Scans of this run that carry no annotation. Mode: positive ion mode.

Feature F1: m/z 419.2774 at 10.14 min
176.145 ... 94
199.899 ... 124
261.188 ... 92
284.266 ... 72
293.141 ... 91
296.887 ... 84
308.133 ... 73
327.154 ... 84
327.222 ... 67
330.915 ... 83
339.221 ... 72
349.190 ... 102
353.039 ... 78
370.760 ... 94
372.168 ... 111
393.193 ... 94
398.781 ... 99
403.325 ... 89
403.692 ... 68
416.367 ... 159
417.377 ... 135
419.276 ... 1000

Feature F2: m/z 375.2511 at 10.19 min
142.978 ... 63
176.880 ... 63
216.931 ... 71
221.155 ... 70
232.999 ... 64
248.901 ... 79
257.010 ... 69
260.940 ... 59
264.275 ... 78
287.107 ... 68
288.082 ... 63
294.936 ... 71
307.236 ... 89
313.206 ... 63
331.082 ... 62
331.216 ... 70
333.167 ... 79
345.803 ... 60
362.131 ... 62
373.151 ... 69
373.232 ... 75
375.250 ... 1000

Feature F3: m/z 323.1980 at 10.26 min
104.107 ... 450
117.064 ... 318
137.135 ... 326
156.105 ... 419
162.969 ... 333
167.147 ... 333
184.882 ... 357
205.153 ... 271
216.187 ... 349
234.186 ... 481
247.243 ... 395
261.857 ... 589
268.938 ... 488
285.228 ... 465
285.282 ... 395
287.235 ... 333
298.027 ... 434
300.875 ... 287
305.237 ... 426
306.250 ... 318
321.151 ... 542
323.195 ... 1000

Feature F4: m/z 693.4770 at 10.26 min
125.002 ... 170
179.145 ... 99
184.074 ... 310
185.073 ... 145
263.186 ... 122
301.103 ... 106
343.203 ... 122
359.251 ... 122
374.321 ... 99
384.879 ... 161
385.238 ... 108
388.260 ... 124
392.308 ... 133
393.323 ... 136
425.845 ... 103
491.926 ... 106
508.851 ... 108
541.318 ... 108
603.802 ... 138
670.739 ... 166
691.081 ... 101
693.479 ... 1000

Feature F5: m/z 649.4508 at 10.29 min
189.986 ... 152
270.209 ... 83
283.189 ... 110
325.214 ... 104
327.228 ... 382
331.220 ... 116
343.219 ... 447
343.258 ... 106
344.232 ... 132
345.240 ... 203
347.270 ... 85
365.148 ... 128
373.232 ... 96
379.960 ... 85
478.167 ... 87
508.685 ... 120
601.823 ... 106
607.230 ... 87
630.154 ... 126
635.711 ... 120
646.470 ... 98
649.449 ... 1000

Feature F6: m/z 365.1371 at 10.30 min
220.968 ... 159
225.105 ... 126
235.161 ... 123
246.989 ... 135
251.091 ... 159
272.984 ... 123
284.929 ... 175
309.203 ... 135
317.383 ... 135
323.160 ... 130
325.216 ... 657
326.215 ... 123
327.229 ... 852
332.721 ... 132
340.017 ... 139
340.715 ... 128
341.200 ... 139
342.234 ... 148
358.177 ... 146
361.192 ... 132
363.190 ... 161
365.135 ... 1000

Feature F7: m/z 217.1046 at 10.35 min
111.983 ... 165
131.003 ... 148
133.061 ... 131
135.101 ... 138
135.928 ... 119
145.101 ... 155
155.087 ... 148
158.957 ... 126
168.984 ... 172
170.091 ... 126
172.113 ... 93
174.127 ... 143
186.105 ... 138
186.920 ... 107
193.001 ... 126
193.123 ... 179
194.953 ... 112
198.952 ... 98
199.126 ... 100
203.100 ... 165
205.812 ... 69
217.103 ... 1000

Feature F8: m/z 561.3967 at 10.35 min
168.935 ... 86
243.157 ... 109
261.104 ... 86
287.971 ... 97
327.226 ... 99
339.999 ... 106
348.934 ... 86
389.182 ... 93
414.970 ... 88
425.800 ... 95
486.445 ... 109
497.272 ... 90
503.157 ... 83
516.114 ... 81
520.214 ... 102
523.310 ... 102
523.396 ... 90
526.998 ... 86
539.745 ... 92
544.410 ... 85
544.810 ... 104
561.396 ... 1000

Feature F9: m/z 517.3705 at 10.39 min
178.078 ... 99
230.902 ... 69
276.959 ... 69
287.995 ... 83
327.229 ... 81
353.076 ... 75
383.919 ... 88
397.169 ... 66
400.966 ... 64
415.197 ... 89
427.917 ... 72
445.349 ... 103
447.368 ... 92
477.336 ... 66
478.698 ... 88
481.860 ... 74
495.091 ... 67
499.316 ... 78
500.245 ... 111
504.188 ... 77
515.413 ... 78
517.369 ... 1000

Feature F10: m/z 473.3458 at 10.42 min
101.947 ... 100
149.892 ... 78
163.018 ... 103
169.925 ... 87
177.126 ... 81
221.051 ... 92
244.895 ... 81
252.000 ... 84
273.951 ... 95
283.259 ... 65
316.376 ... 103
322.916 ... 78
343.195 ... 94
387.159 ... 84
425.788 ... 92
430.784 ... 68
433.170 ... 86
433.199 ... 76
442.071 ... 70
453.196 ... 94
471.433 ... 75
473.343 ... 1000

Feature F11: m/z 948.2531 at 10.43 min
226.951 ... 34
262.960 ... 31
323.199 ... 45
324.205 ... 31
325.215 ... 59
327.086 ... 32
327.229 ... 1000
328.233 ... 199
329.239 ... 48
345.874 ... 41
556.757 ... 38
576.760 ... 45
585.025 ... 34
608.182 ... 33
644.010 ... 175
645.011 ... 32
664.964 ... 36
757.851 ... 53
887.416 ... 39
887.831 ... 32
891.191 ... 34
917.633 ... 38

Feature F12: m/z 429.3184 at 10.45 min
115.132 ... 78
123.114 ... 91
163.071 ... 87
209.086 ... 62
226.946 ... 64
287.954 ... 87
296.182 ... 61
311.294 ... 689
312.296 ... 203
327.229 ... 75
359.877 ... 76
380.216 ... 61
384.333 ... 79
385.832 ... 69
389.204 ... 76
398.324 ... 81
407.215 ... 201
408.135 ... 99
408.226 ... 66
427.280 ... 75
427.325 ... 66
429.318 ... 1000

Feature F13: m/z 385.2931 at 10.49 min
107.889 ... 69
183.945 ... 69
198.890 ... 76
260.252 ... 82
262.985 ... 76
287.104 ... 72
290.930 ... 70
321.188 ... 111
324.194 ... 73
325.219 ... 159
326.219 ... 87
327.228 ... 539
329.910 ... 97
340.024 ... 76
343.218 ... 75
347.159 ... 72
348.284 ... 79
353.009 ... 91
355.680 ... 85
360.244 ... 70
383.306 ... 87
385.290 ... 1000

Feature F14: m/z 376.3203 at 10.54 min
112.918 ... 126
188.926 ... 103
200.947 ... 126
204.956 ... 140
218.114 ... 108
231.059 ... 103
239.047 ... 106
255.949 ... 133
276.927 ... 122
287.191 ... 108
291.934 ... 179
310.991 ... 120
312.917 ... 129
314.133 ... 120
314.203 ... 133
323.926 ... 136
338.906 ... 136
351.164 ... 108
363.204 ... 133
373.824 ... 143
374.190 ... 122
376.316 ... 1000

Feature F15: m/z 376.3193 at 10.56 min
152.036 ... 93
188.923 ... 74
202.958 ... 92
212.907 ... 74
230.011 ... 69
286.130 ... 52
292.947 ... 54
311.960 ... 57
313.230 ... 90
316.844 ... 66
317.202 ... 66
317.287 ... 64
318.888 ... 69
333.229 ... 76
334.091 ... 89
335.187 ... 67
341.226 ... 66
353.926 ... 66
357.254 ... 95
366.275 ... 80
373.274 ... 95
376.317 ... 1000

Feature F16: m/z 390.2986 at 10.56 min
133.059 ... 120
149.021 ... 132
174.090 ... 92
192.924 ... 96
195.067 ... 103
257.195 ... 92
271.024 ... 96
289.154 ... 138
295.949 ... 107
298.942 ... 115
325.213 ... 126
328.000 ... 90
333.182 ... 101
338.005 ... 113
343.155 ... 109
349.001 ... 214
365.110 ... 98
370.044 ... 92
379.022 ... 124
381.781 ... 132
388.280 ... 99
390.296 ... 1000

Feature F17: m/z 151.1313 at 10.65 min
93.066 ... 12
118.065 ... 13
120.079 ... 84
122.096 ... 14
134.096 ... 243
135.104 ... 1000
136.107 ... 86
148.109 ... 16
151.131 ... 165

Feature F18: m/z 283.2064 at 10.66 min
133.104 ... 437
167.145 ... 416
169.096 ... 331
172.937 ... 345
175.113 ... 500
176.113 ... 380
182.103 ... 359
182.961 ... 387
187.182 ... 507
196.091 ... 352
201.165 ... 359
206.232 ... 423
230.935 ... 387
243.229 ... 394
247.238 ... 359
249.187 ... 345
257.227 ... 352
260.962 ... 521
261.896 ... 430
264.925 ... 458
269.232 ... 394
283.207 ... 1000

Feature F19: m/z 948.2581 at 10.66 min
135.006 ... 77
148.955 ... 37
296.206 ... 49
325.211 ... 300
326.220 ... 64
327.183 ... 45
327.228 ... 1000
328.232 ... 304
329.240 ... 89
331.010 ... 41
345.245 ... 51
363.215 ... 48
368.273 ... 49
371.212 ... 47
504.354 ... 42
644.007 ... 150
650.144 ... 54
749.846 ... 53
778.813 ... 53
866.735 ... 65
889.772 ... 51
890.906 ... 59

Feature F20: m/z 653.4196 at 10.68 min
131.085 ... 122
184.072 ... 306
206.927 ... 124
244.126 ... 100
278.915 ... 96
293.202 ... 118
326.208 ... 122
327.231 ... 1000
328.230 ... 131
347.248 ... 105
348.934 ... 105
349.174 ... 153
350.273 ... 133
375.901 ... 103
377.767 ... 111
423.389 ... 109
467.414 ... 122
468.383 ... 111
475.139 ... 103
527.909 ... 131
531.927 ... 124
566.705 ... 109

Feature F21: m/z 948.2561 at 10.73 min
323.202 ... 100
325.212 ... 167
326.209 ... 95
327.228 ... 1000
328.231 ... 399
329.242 ... 560
329.678 ... 77
330.247 ... 159
343.228 ... 82
371.101 ... 83
427.152 ... 79
492.305 ... 85
527.172 ... 80
583.726 ... 97
615.848 ... 88
644.014 ... 640
705.918 ... 83
744.210 ... 88
753.031 ... 98
838.741 ... 87
862.796 ... 79
899.122 ... 85

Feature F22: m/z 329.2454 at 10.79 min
143.993 ... 32
149.127 ... 35
175.077 ... 35
213.166 ... 26
244.948 ... 45
246.864 ... 22
248.920 ... 31
252.946 ... 25
254.144 ... 26
267.894 ... 39
271.237 ... 20
286.275 ... 23
286.305 ... 47
287.320 ... 56
295.165 ... 40
297.859 ... 22
300.113 ... 33
304.289 ... 22
313.290 ... 31
327.228 ... 435
327.372 ... 33
329.244 ... 1000

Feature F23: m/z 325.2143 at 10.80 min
135.121 ... 267
149.127 ... 180
163.028 ... 196
173.139 ... 204
180.998 ... 180
184.047 ... 173
229.194 ... 149
249.253 ... 184
262.927 ... 200
264.955 ... 125
267.006 ... 224
285.192 ... 220
285.279 ... 192
286.305 ... 533
286.976 ... 90
288.241 ... 145
292.109 ... 200
300.913 ... 271
308.266 ... 184
311.050 ... 177
323.185 ... 184
325.211 ... 1000

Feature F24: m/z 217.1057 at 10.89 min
154.965 ... 101
171.116 ... 139
173.870 ... 135
174.987 ... 83
184.117 ... 157
186.099 ... 76
193.001 ... 114
200.105 ... 76
206.993 ... 101
213.122 ... 157
217.104 ... 1000

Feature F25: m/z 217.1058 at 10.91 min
98.975 ... 92
118.921 ... 99
128.907 ... 103
128.982 ... 115
129.957 ... 94
132.900 ... 96
132.985 ... 74
135.101 ... 99
138.038 ... 131
150.939 ... 74
152.970 ... 107
159.115 ... 86
164.115 ... 117
178.110 ... 129
186.118 ... 84
217.104 ... 1000

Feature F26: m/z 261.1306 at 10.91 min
142.997 ... 137
160.008 ... 97
162.033 ... 178
172.955 ... 104
180.942 ... 95
188.961 ... 142
194.944 ... 114
203.143 ... 114
218.955 ... 100
222.091 ... 97
222.186 ... 332
235.907 ... 88
238.940 ... 114
241.033 ... 81
249.118 ... 109
258.278 ... 173
259.050 ... 92
259.114 ... 92
259.280 ... 116
261.131 ... 1000

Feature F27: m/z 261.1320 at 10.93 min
131.037 ... 123
146.066 ... 102
169.977 ... 102
174.062 ... 90
174.990 ... 107
177.155 ... 102
203.143 ... 85
203.915 ... 147
206.072 ... 55
220.941 ... 118
222.186 ... 100
225.915 ... 163
243.142 ... 97
248.126 ... 97
256.038 ... 59
259.178 ... 92
259.264 ... 130
261.132 ... 1000

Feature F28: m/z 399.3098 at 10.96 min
117.071 ... 121
129.058 ... 134
135.006 ... 151
143.080 ... 167
164.896 ... 132
194.164 ... 162
216.925 ... 145
295.193 ... 125
301.929 ... 123
309.210 ... 132
311.198 ... 125
311.288 ... 132
312.294 ... 121
341.207 ... 125
349.983 ... 151
359.991 ... 147
367.999 ... 162
371.255 ... 125
378.770 ... 132
389.174 ... 143
397.332 ... 333
399.305 ... 1000

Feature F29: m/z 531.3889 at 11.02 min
134.999 ... 109
157.943 ... 136
210.952 ... 100
221.081 ... 143
252.917 ... 130
267.217 ... 109
311.294 ... 105
311.844 ... 170
316.228 ... 127
317.851 ... 134
343.904 ... 118
389.928 ... 100
398.853 ... 155
410.854 ... 107
414.278 ... 114
418.835 ... 105
446.098 ... 118
459.936 ... 148
492.301 ... 105
492.332 ... 136
511.170 ... 111
531.386 ... 1000

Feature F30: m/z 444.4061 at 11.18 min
98.973 ... 133
107.970 ... 147
121.100 ... 128
215.178 ... 111
279.926 ... 149
288.924 ... 159
311.294 ... 469
312.300 ... 171
318.177 ... 104
327.183 ... 133
327.881 ... 109
341.947 ... 107
347.834 ... 126
357.202 ... 130
359.240 ... 128
370.990 ... 149
373.274 ... 107
406.657 ... 130
422.239 ... 135
424.265 ... 194
438.151 ... 128
444.411 ... 1000

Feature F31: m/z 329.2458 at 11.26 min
110.104 ... 75
136.920 ... 87
166.050 ... 86
196.978 ... 74
201.925 ... 92
210.106 ... 87
215.178 ... 62
216.916 ... 66
226.080 ... 86
249.193 ... 52
262.927 ... 59
263.124 ... 75
273.224 ... 50
280.122 ... 59
286.314 ... 111
287.202 ... 62
314.330 ... 69
316.147 ... 99
317.181 ... 80
327.183 ... 50
327.227 ... 332
329.244 ... 1000

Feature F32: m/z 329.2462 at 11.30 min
159.113 ... 96
192.910 ... 92
192.935 ... 89
196.149 ... 150
197.132 ... 107
204.860 ... 84
204.897 ... 99
211.140 ... 101
216.916 ... 73
271.243 ... 125
286.285 ... 85
286.311 ... 87
287.245 ... 90
287.323 ... 92
298.718 ... 111
300.164 ... 85
303.182 ... 92
305.971 ... 96
307.201 ... 80
315.093 ... 82
327.226 ... 329
329.243 ... 1000

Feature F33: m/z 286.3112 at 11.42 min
107.088 ... 122
118.924 ... 79
125.094 ... 68
135.079 ... 70
143.881 ... 73
145.101 ... 70
149.103 ... 86
161.130 ... 95
171.120 ... 139
174.140 ... 70
185.132 ... 97
197.135 ... 69
199.154 ... 86
227.176 ... 80
231.176 ... 108
235.910 ... 69
244.217 ... 75
259.938 ... 98
268.292 ... 72
269.228 ... 156
271.241 ... 98
286.310 ... 1000

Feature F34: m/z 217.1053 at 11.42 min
94.898 ... 61
129.067 ... 85
135.105 ... 73
142.075 ... 89
148.048 ... 95
155.082 ... 101
167.083 ... 66
169.098 ... 63
170.096 ... 50
171.024 ... 53
173.086 ... 81
184.109 ... 106
187.040 ... 43
187.127 ... 75
209.028 ... 80
214.916 ... 53
217.103 ... 1000

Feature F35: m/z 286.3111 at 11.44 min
109.098 ... 69
121.101 ... 65
133.062 ... 63
135.114 ... 63
136.123 ... 65
149.094 ... 65
157.103 ... 78
175.109 ... 89
199.149 ... 66
205.162 ... 70
213.157 ... 74
220.936 ... 65
227.176 ... 121
242.137 ... 69
249.250 ... 70
258.202 ... 66
269.222 ... 159
270.225 ... 64
271.239 ... 98
272.994 ... 63
284.303 ... 115
286.310 ... 1000

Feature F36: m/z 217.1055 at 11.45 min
140.988 ... 121
151.142 ... 105
155.079 ... 67
159.970 ... 70
161.077 ... 92
169.101 ... 90
169.984 ... 100
172.001 ... 65
176.092 ... 115
176.192 ... 64
183.235 ... 85
190.939 ... 77
192.905 ... 80
203.115 ... 118
204.103 ... 115
205.222 ... 47
210.920 ... 79
214.916 ... 62
217.105 ... 1000

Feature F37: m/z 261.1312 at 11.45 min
121.097 ... 97
131.950 ... 65
133.100 ... 70
149.013 ... 116
180.985 ... 86
188.150 ... 87
189.123 ... 67
198.961 ... 109
203.029 ... 67
204.145 ... 94
212.942 ... 90
217.066 ... 87
223.234 ... 74
233.076 ... 63
236.932 ... 51
237.910 ... 70
243.210 ... 84
245.107 ... 51
248.132 ... 63
259.277 ... 174
261.131 ... 1000

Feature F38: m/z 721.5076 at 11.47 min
174.953 ... 86
184.073 ... 102
260.902 ... 80
288.918 ... 86
309.294 ... 80
375.250 ... 126
376.314 ... 82
377.188 ... 113
402.242 ... 122
412.295 ... 144
415.989 ... 80
444.926 ... 93
467.406 ... 104
502.864 ... 99
577.554 ... 258
596.941 ... 106
599.248 ... 99
643.998 ... 82
671.127 ... 101
688.953 ... 119
717.621 ... 90
721.500 ... 1000

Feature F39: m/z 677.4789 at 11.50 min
122.105 ... 156
134.997 ... 124
155.008 ... 101
158.902 ... 112
184.074 ... 146
325.274 ... 110
341.219 ... 112
365.128 ... 94
374.283 ... 108
414.841 ... 133
421.197 ... 162
430.924 ... 94
472.899 ... 96
474.866 ... 103
498.881 ... 151
505.356 ... 94
595.746 ... 96
614.175 ... 101
633.381 ... 101
642.797 ... 96
674.421 ... 130
677.478 ... 1000

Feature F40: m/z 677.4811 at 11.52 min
154.983 ... 63
173.139 ... 68
199.067 ... 74
269.065 ... 86
270.978 ... 54
279.923 ... 84
323.210 ... 54
330.250 ... 61
366.138 ... 69
369.271 ... 75
369.849 ... 55
374.194 ... 53
374.303 ... 146
446.014 ... 54
544.954 ... 56
584.847 ... 68
602.825 ... 54
617.192 ... 68
617.360 ... 63
641.395 ... 57
661.407 ... 55
677.479 ... 1000

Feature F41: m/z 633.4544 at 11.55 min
135.006 ... 70
264.945 ... 82
284.906 ... 96
288.056 ... 74
304.261 ... 108
327.238 ... 110
329.250 ... 259
330.261 ... 70
333.179 ... 84
388.915 ... 84
443.244 ... 86
459.177 ... 92
493.419 ... 81
501.761 ... 81
515.766 ... 72
519.298 ... 82
519.747 ... 68
573.386 ... 89
615.809 ... 84
629.016 ... 89
631.579 ... 75
633.456 ... 1000

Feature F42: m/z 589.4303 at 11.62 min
159.140 ... 83
195.089 ... 99
200.029 ... 75
207.024 ... 109
244.139 ... 106
266.161 ... 96
304.261 ... 77
307.208 ... 93
309.189 ... 86
309.224 ... 73
318.234 ... 99
335.194 ... 93
427.317 ... 101
427.823 ... 75
448.961 ... 77
503.166 ... 90
530.308 ... 91
534.389 ... 91
535.066 ... 88
569.870 ... 70
587.063 ... 69
589.425 ... 1000

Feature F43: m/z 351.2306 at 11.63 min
107.082 ... 97
145.099 ... 97
147.059 ... 130
168.142 ... 105
184.073 ... 188
188.035 ... 101
190.087 ... 99
203.072 ... 92
232.071 ... 114
249.049 ... 96
252.930 ... 118
264.265 ... 158
295.186 ... 92
295.278 ... 165
309.218 ... 472
310.220 ... 136
313.199 ... 120
327.226 ... 94
340.991 ... 107
341.241 ... 116
349.181 ... 208
351.227 ... 1000

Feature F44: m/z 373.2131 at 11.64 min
137.095 ... 146
151.149 ... 114
162.939 ... 117
173.133 ... 137
176.155 ... 157
194.936 ... 114
216.934 ... 152
242.091 ... 144
278.981 ... 166
287.111 ... 126
292.099 ... 137
311.251 ... 121
330.246 ... 130
330.959 ... 152
334.160 ... 177
337.084 ... 137
340.168 ... 123
349.005 ... 157
355.943 ... 130
357.405 ... 119
359.202 ... 130
373.209 ... 1000

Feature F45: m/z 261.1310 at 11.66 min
119.082 ... 70
136.092 ... 127
150.040 ... 63
169.023 ... 101
170.904 ... 96
188.994 ... 96
190.005 ... 96
202.978 ... 87
203.032 ... 99
203.143 ... 136
219.155 ... 77
228.098 ... 96
238.939 ... 129
239.149 ... 107
249.115 ... 66
257.805 ... 42
259.076 ... 94
259.120 ... 105
259.202 ... 381
259.285 ... 122
261.130 ... 1000

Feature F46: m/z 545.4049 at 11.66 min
135.006 ... 72
146.977 ... 95
173.076 ... 95
178.014 ... 85
228.929 ... 64
258.083 ... 60
297.807 ... 50
321.209 ... 52
367.197 ... 64
378.247 ... 137
379.095 ... 55
385.129 ... 79
393.880 ... 40
406.147 ... 61
425.311 ... 82
479.335 ... 97
480.874 ... 72
523.118 ... 45
531.312 ... 77
543.162 ... 61
543.380 ... 55
545.401 ... 1000

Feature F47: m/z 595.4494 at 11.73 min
137.128 ... 59
173.138 ... 43
182.165 ... 54
243.139 ... 46
251.176 ... 49
267.282 ... 44
275.211 ... 45
287.836 ... 39
304.903 ... 41
309.218 ... 1000
309.277 ... 42
310.222 ... 116
311.223 ... 66
312.213 ... 44
327.227 ... 210
328.236 ... 42
329.238 ... 59
547.386 ... 40
579.523 ... 40
579.584 ... 41
593.401 ... 52
595.443 ... 88

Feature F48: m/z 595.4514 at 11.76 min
190.128 ... 161
198.966 ... 123
226.190 ... 128
274.914 ... 121
275.142 ... 132
309.218 ... 1000
310.223 ... 521
313.209 ... 101
327.235 ... 293
328.238 ... 112
329.238 ... 130
343.176 ... 112
390.805 ... 128
430.304 ... 121
434.982 ... 159
575.504 ... 134
579.524 ... 136
580.502 ... 125
585.299 ... 112
593.418 ... 114
593.453 ... 139
593.852 ... 121

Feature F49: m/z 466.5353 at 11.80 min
172.955 ... 85
197.079 ... 149
238.042 ... 87
269.215 ... 83
287.111 ... 117
292.691 ... 110
310.843 ... 74
329.086 ... 104
330.221 ... 89
332.953 ... 79
362.169 ... 93
363.029 ... 98
375.057 ... 98
389.237 ... 79
396.872 ... 96
401.217 ... 119
405.282 ... 106
419.291 ... 121
421.222 ... 76
449.302 ... 110
462.128 ... 113
466.532 ... 1000

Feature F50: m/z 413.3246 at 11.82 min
108.040 ... 159
184.075 ... 179
185.131 ... 151
209.915 ... 151
222.017 ... 153
231.075 ... 136
244.901 ... 173
252.070 ... 148
262.924 ... 122
275.267 ... 108
276.262 ... 116
302.988 ... 125
321.195 ... 153
337.197 ... 116
342.252 ... 153
348.956 ... 111
372.890 ... 116
388.244 ... 179
388.860 ... 179
407.211 ... 182
408.340 ... 134
413.323 ... 1000

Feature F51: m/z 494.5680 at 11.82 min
124.045 ... 84
135.103 ... 79
164.932 ... 95
226.017 ... 81
242.280 ... 265
264.864 ... 86
270.310 ... 83
280.126 ... 113
288.924 ... 104
291.083 ... 94
303.858 ... 73
331.285 ... 74
337.205 ... 84
343.199 ... 89
396.777 ... 84
401.859 ... 71
406.204 ... 95
412.142 ... 108
446.829 ... 81
492.325 ... 99
492.464 ... 70
494.566 ... 1000

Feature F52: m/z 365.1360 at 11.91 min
105.033 ... 125
106.069 ... 95
124.976 ... 118
158.962 ... 222
206.861 ... 110
222.863 ... 97
276.242 ... 93
297.032 ... 87
297.183 ... 182
299.197 ... 93
309.222 ... 277
313.942 ... 108
323.234 ... 201
324.926 ... 99
327.176 ... 180
327.222 ... 224
334.204 ... 85
347.341 ... 110
363.166 ... 110
363.276 ... 110
363.306 ... 156
365.132 ... 1000

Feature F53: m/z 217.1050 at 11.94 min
125.094 ... 79
132.078 ... 50
144.063 ... 34
145.092 ... 101
152.066 ... 59
155.099 ... 119
156.085 ... 124
172.116 ... 82
181.159 ... 104
207.948 ... 98
217.104 ... 1000

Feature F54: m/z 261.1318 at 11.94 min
137.093 ... 111
140.976 ... 67
177.163 ... 143
180.996 ... 67
186.148 ... 101
189.166 ... 64
203.134 ... 80
204.145 ... 66
217.072 ... 74
218.093 ... 61
220.102 ... 82
222.109 ... 119
253.035 ... 93
259.286 ... 42
261.130 ... 1000

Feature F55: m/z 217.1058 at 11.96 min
100.957 ... 109
113.927 ... 76
131.090 ... 80
140.927 ... 73
144.022 ... 64
154.948 ... 62
174.987 ... 57
194.006 ... 86
194.092 ... 107
201.041 ... 83
215.088 ... 64
215.184 ... 73
217.104 ... 1000

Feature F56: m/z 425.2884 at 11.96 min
107.970 ... 29
109.106 ... 40
183.114 ... 27
192.907 ... 27
283.256 ... 28
288.171 ... 26
301.138 ... 24
363.067 ... 24
363.291 ... 27
367.209 ... 41
369.214 ... 28
381.832 ... 25
383.230 ... 37
387.186 ... 24
395.866 ... 24
406.292 ... 33
422.231 ... 27
423.208 ... 36
423.274 ... 67
423.405 ... 28
423.774 ... 23
425.288 ... 1000

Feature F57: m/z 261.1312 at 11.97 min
105.071 ... 109
143.991 ... 101
175.150 ... 143
189.098 ... 141
189.166 ... 97
201.156 ... 71
203.131 ... 107
203.151 ... 51
212.945 ... 77
214.866 ... 87
217.136 ... 166
220.111 ... 61
222.198 ... 73
230.141 ... 109
231.105 ... 103
241.107 ... 85
259.194 ... 46
259.233 ... 87
261.131 ... 1000

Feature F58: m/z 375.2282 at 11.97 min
137.023 ... 64
147.044 ... 54
184.939 ... 75
185.123 ... 80
193.048 ... 67
222.931 ... 49
231.035 ... 69
232.909 ... 51
269.297 ... 50
304.299 ... 72
305.147 ... 54
315.853 ... 53
321.177 ... 57
332.220 ... 61
333.142 ... 76
336.726 ... 94
354.192 ... 82
363.098 ... 55
372.364 ... 68
373.220 ... 58
373.270 ... 67
375.230 ... 1000

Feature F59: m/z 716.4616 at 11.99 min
184.073 ... 1000
185.076 ... 128
226.952 ... 107
234.982 ... 120
270.982 ... 105
276.041 ... 107
332.877 ... 117
336.909 ... 109
369.210 ... 115
371.213 ... 126
374.290 ... 107
378.274 ... 136
490.766 ... 136
544.810 ... 107
576.517 ... 109
578.550 ... 113
592.128 ... 111
627.564 ... 111
671.885 ... 109
675.274 ... 164
708.931 ... 155
716.459 ... 174

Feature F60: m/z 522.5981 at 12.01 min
143.080 ... 60
173.076 ... 88
227.186 ... 67
261.139 ... 62
298.261 ... 59
354.851 ... 60
358.874 ... 58
407.203 ... 62
410.733 ... 60
434.916 ... 79
449.264 ... 67
455.954 ... 87
478.964 ... 60
479.309 ... 60
481.321 ... 60
481.385 ... 66
496.829 ... 75
500.237 ... 77
519.252 ... 58
520.264 ... 58
520.577 ... 56
522.594 ... 1000

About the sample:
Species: Streptococcus vestibularis
MS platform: maXis
Run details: material: biofilm extract
Project: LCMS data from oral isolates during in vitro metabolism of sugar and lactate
